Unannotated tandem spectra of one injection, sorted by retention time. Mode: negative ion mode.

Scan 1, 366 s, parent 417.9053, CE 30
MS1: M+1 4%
strong (>30%): 228.9279 399.8904
medium (5-30%): 229.9363 271.9435 295.9066 400.8606

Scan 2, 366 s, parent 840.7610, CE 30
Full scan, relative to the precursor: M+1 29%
strong (>30%): 758.7544
medium (5-30%): 632.8074 809.8538 840.7735

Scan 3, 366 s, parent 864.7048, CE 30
strong (>30%): 802.8505

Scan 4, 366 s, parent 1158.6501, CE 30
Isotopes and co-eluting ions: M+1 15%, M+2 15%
strong (>30%): 1052.6488 1052.7045 1052.7375 1158.6405
medium (5-30%): 1076.7035

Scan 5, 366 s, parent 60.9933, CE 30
strong (>30%): 60.9932

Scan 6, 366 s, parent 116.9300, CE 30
strong (>30%): 99.9241
medium (5-30%): 116.9282
weak (<5%): 75.9645

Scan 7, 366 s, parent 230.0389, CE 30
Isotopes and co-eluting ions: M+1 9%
strong (>30%): 61.9889 151.0187
medium (5-30%): 96.9839 167.0472 168.0449

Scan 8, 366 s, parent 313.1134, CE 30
strong (>30%): 127.0526 145.0614 167.0418 188.9379 207.0313
medium (5-30%): 162.9570 162.9685 188.9701 255.9786 272.9998

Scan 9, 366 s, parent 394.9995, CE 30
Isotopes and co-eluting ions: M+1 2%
strong (>30%): 188.9373 270.9444 272.9140 312.9028
medium (5-30%): 145.0618 162.9604 167.0450 207.0363 273.0085 288.8772

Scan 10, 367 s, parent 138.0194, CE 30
strong (>30%): 108.0307

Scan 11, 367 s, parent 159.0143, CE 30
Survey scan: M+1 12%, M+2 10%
strong (>30%): 59.0135

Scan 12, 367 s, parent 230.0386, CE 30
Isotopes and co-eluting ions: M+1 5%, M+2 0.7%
strong (>30%): 56.9954 61.9891 168.0451
medium (5-30%): 127.0513 145.0585 167.0405 168.0356

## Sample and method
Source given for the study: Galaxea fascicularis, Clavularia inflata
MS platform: ABI Sciex 6600 TripleTOF
Study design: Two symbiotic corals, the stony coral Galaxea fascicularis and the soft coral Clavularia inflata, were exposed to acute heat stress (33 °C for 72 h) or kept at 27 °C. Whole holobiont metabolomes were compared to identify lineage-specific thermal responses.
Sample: treatment: control (27 °C); method: HILIC, negative mode; time: 72 h; material: whole coral holobiont; chromatography: HILIC; ACQUITY UPLC BEH Amide (100 x 2.1mm,1.7um)
Title: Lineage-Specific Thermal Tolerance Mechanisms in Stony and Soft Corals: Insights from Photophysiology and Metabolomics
